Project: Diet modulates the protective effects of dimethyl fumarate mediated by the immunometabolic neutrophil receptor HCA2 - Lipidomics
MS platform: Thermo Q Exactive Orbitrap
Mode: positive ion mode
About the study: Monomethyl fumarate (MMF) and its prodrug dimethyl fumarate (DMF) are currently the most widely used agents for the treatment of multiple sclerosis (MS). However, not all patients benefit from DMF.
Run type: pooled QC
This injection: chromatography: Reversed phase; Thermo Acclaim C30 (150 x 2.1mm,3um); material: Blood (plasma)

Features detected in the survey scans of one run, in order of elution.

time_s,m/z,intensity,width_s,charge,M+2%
266,266.172,1.0e6,9,-,-
266,250.177,5.5e5,9,1,-
266,876.661,3.5e5,7,1,-
266,431.383,3.3e5,11,-,-
266,445.373,2.3e5,19,-,-
268,832.633,5.1e5,7,1,-
270,678.469,1.3e6,13,1,13
270,584.427,3.0e5,10,-,-
272,788.608,6.0e5,10,1,-
273,744.582,8.1e5,9,1,12
274,672.462,5.5e5,13,1,11
274,503.328,4.5e5,13,1,-
274,456.404,3.5e5,10,1,-
274,562.422,3.0e5,13,1,-
274,547.292,2.7e5,13,1,-
276,700.556,8.4e5,7,1,-
279,656.530,7.5e5,7,1,-
280,971.562,3.8e5,6,-,-
282,950.636,1.3e6,9,1,24
282,955.589,1.2e6,8,1,-
282,487.279,9.7e5,12,1,-
282,720.456,9.3e5,9,1,-
282,727.500,7.0e5,9,-,-
282,698.475,6.9e5,7,1,-
282,612.504,6.5e5,9,1,-
282,615.459,5.5e5,9,1,-
282,705.518,5.3e5,8,1,-
282,455.334,3.4e5,9,-,-
282,694.441,2.9e5,7,1,-
282,637.441,2.6e5,7,-,-
282,617.474,2.6e5,14,1,-
282,525.310,2.5e5,14,1,-
283,546.352,4.3e6,12,1,5
283,518.321,8.3e5,12,1,-
283,544.337,6.4e5,14,-,-
283,1029.675,6.0e5,12,1,-
283,437.359,3.9e5,7,-,-
283,542.321,3.4e5,14,1,-
283,656.471,3.2e5,7,-,-
283,459.341,2.7e5,8,-,-
283,459.247,2.5e5,12,-,-
283,457.959,2.4e5,32,-,-
283,1205.699,2.1e5,8,-,-
286,790.558,1.0e6,16,1,14
286,453.318,2.3e5,12,-,-
287,568.477,4.5e5,10,1,-
287,838.558,4.3e5,15,1,-
287,866.755,2.2e5,26,-,-
289,578.416,5.7e6,9,1,6
289,641.461,4.5e6,7,1,10
289,600.398,3.8e6,10,1,-
289,515.310,2.6e6,7,1,-
289,590.357,6.7e5,7,1,-
289,812.540,6.5e5,14,1,-
289,642.370,6.2e5,9,1,-
289,541.325,3.9e5,10,-,-
289,582.387,2.8e5,10,-,-
289,836.538,2.5e5,25,-,-
289,816.573,2.3e5,24,1,-
290,644.424,1.1e7,9,1,7
290,619.479,3.5e6,9,1,6
290,788.542,7.2e5,21,1,-
290,702.212,6.7e5,8,1,35
290,712.412,6.3e5,8,1,-
290,524.450,6.2e5,7,1,-
290,534.390,5.7e5,9,1,-
290,585.351,5.0e5,7,-,-
290,810.525,4.4e5,13,-,-
290,379.280,4.2e5,8,-,-
290,660.398,3.9e5,7,-,-
290,837.545,2.9e5,11,-,-
290,860.537,2.1e5,18,1,-
293,667.477,7.7e5,9,1,-
293,413.265,5.7e5,10,-,-
295,645.495,1.3e6,14,1,8
295,480.424,4.5e5,6,-,-
296,393.296,4.9e6,8,1,-
296,371.314,3.5e5,8,-,-
296,871.551,2.5e5,39,-,-
296,1057.426,2.3e5,44,-,-
298,1316.729,5.5e5,9,1,28
298,1338.712,2.7e5,8,-,-
299,1011.613,9.3e5,8,1,-
299,419.372,2.6e5,8,-,-
299,511.375,2.3e5,13,-,-
301,604.432,1.7e6,10,1,10
301,473.316,1.7e6,8,1,-
301,1006.659,1.3e6,8,1,23
301,495.298,6.8e5,8,1,-
301,368.424,4.4e5,8,1,-
301,626.414,2.5e5,12,-,-
301,844.932,2.5e5,17,-,-
301,1366.559,2.2e5,7,1,-
301,1034.659,2.2e5,45,-,-
301,827.524,2.2e5,58,-,-
302,999.575,2.7e6,8,1,26
302,511.281,1.4e6,12,1,-
302,552.308,1.3e6,10,1,-
302,369.350,1.2e6,8,1,-
302,1067.562,8.7e5,8,1,28
302,579.269,8.2e5,12,1,-
302,1487.865,7.4e5,7,1,57
302,647.257,7.2e5,12,1,-
302,784.213,4.7e5,8,1,50
302,1135.550,4.0e5,9,1,-
302,814.558,3.9e5,25,1,-
302,878.265,3.6e5,12,1,-
302,443.101,3.5e5,10,-,-
302,994.620,3.2e5,8,-,-
302,631.163,3.0e5,12,1,-
302,800.907,2.7e5,21,-,-
302,897.566,2.4e5,41,-,-
302,856.284,2.4e5,10,1,-
302,1203.538,2.4e5,7,1,-
302,1057.533,2.3e5,7,1,60
304,866.218,4.5e5,7,1,59
304,1187.688,3.1e5,7,-,-
304,715.244,2.8e5,12,1,-
306,489.313,2.2e5,7,-,-
306,908.573,2.2e5,34,-,-
312,633.496,5.2e5,10,1,-
312,621.496,4.1e5,10,1,-
312,948.719,3.0e5,9,1,-
314,934.640,4.8e6,7,1,19
314,939.595,4.4e6,9,1,24
314,955.569,4.0e6,9,1,26
314,426.336,2.2e5,9,-,-
314,665.522,2.1e5,7,-,-
315,904.693,4.4e5,11,1,-
315,536.407,3.0e5,13,1,-
315,1035.163,2.8e5,48,-,-
315,853.538,2.6e5,49,-,-
315,886.561,2.2e5,38,-,-
317,1034.912,2.5e5,48,2,-
318,592.433,5.5e5,13,1,-
318,1012.898,3.8e5,45,2,-
318,1023.906,3.3e5,27,2,-
318,979.626,3.0e5,58,2,-
318,990.633,3.0e5,52,2,-
320,566.418,1.2e6,12,1,-
320,860.667,6.5e5,7,1,-
320,968.873,4.9e5,38,-,-
320,1002.143,4.6e5,51,-,-
320,1014.659,3.1e5,30,-,-
320,1046.926,3.0e5,23,2,-
320,832.546,2.6e5,30,-,-
320,902.582,2.4e5,76,-,-
320,1057.932,2.4e5,34,-,-
320,1046.169,2.3e5,53,-,-
320,888.081,2.2e5,62,-,-
323,564.438,1.3e6,12,1,-
323,816.640,8.9e5,9,1,-
323,980.381,4.5e5,46,-,-
323,936.356,4.3e5,36,-,-
323,990.886,4.3e5,42,2,-
323,1035.919,4.2e5,26,2,-
323,1024.157,3.9e5,26,2,-
323,914.343,3.5e5,54,-,-
323,1047.177,3.2e5,26,-,-
323,888.332,3.2e5,49,-,-
323,924.595,2.7e5,67,-,-
323,854.808,2.2e5,26,-,-
323,663.507,2.2e5,10,-,-
323,832.795,2.2e5,40,-,-
323,588.399,2.1e5,10,-,-
324,538.423,3.9e6,14,1,6
324,560.404,6.2e5,12,1,-
324,1013.906,5.9e5,31,1,-
324,1025.164,5.1e5,26,-,-
324,1013.150,4.5e5,41,-,-
324,1035.666,4.0e5,41,2,-
324,1001.892,3.7e5,51,2,-
324,389.973,3.3e5,109,-,-
324,968.621,3.2e5,63,2,-
324,877.074,2.7e5,52,-,-
324,1007.657,2.4e5,48,-,-
327,899.086,2.1e5,43,1,-
329,772.614,1.1e6,11,1,-
329,700.492,5.6e5,11,1,-
329,969.375,4.6e5,51,2,-
329,451.339,4.2e5,7,-,-
329,892.079,3.9e5,47,-,-
329,935.601,3.7e5,32,2,-
329,946.608,3.4e5,53,2,-
329,799.776,2.9e5,27,-,-
330,728.588,1.5e6,8,1,-
330,1003.151,8.4e5,29,-,-
330,980.886,8.2e5,31,2,-
330,991.893,7.9e5,30,2,-
330,1002.899,7.1e5,31,2,-
330,936.861,6.6e5,39,2,-
330,991.641,6.4e5,31,2,-
330,969.628,6.3e5,38,2,-
330,958.117,6.3e5,34,-,-
330,855.312,5.5e5,51,-,-
330,979.880,5.3e5,31,-,-
330,925.098,5.2e5,42,2,-
330,957.866,5.2e5,36,2,-
330,946.860,4.9e5,35,2,-
330,1014.408,4.9e5,30,-,-
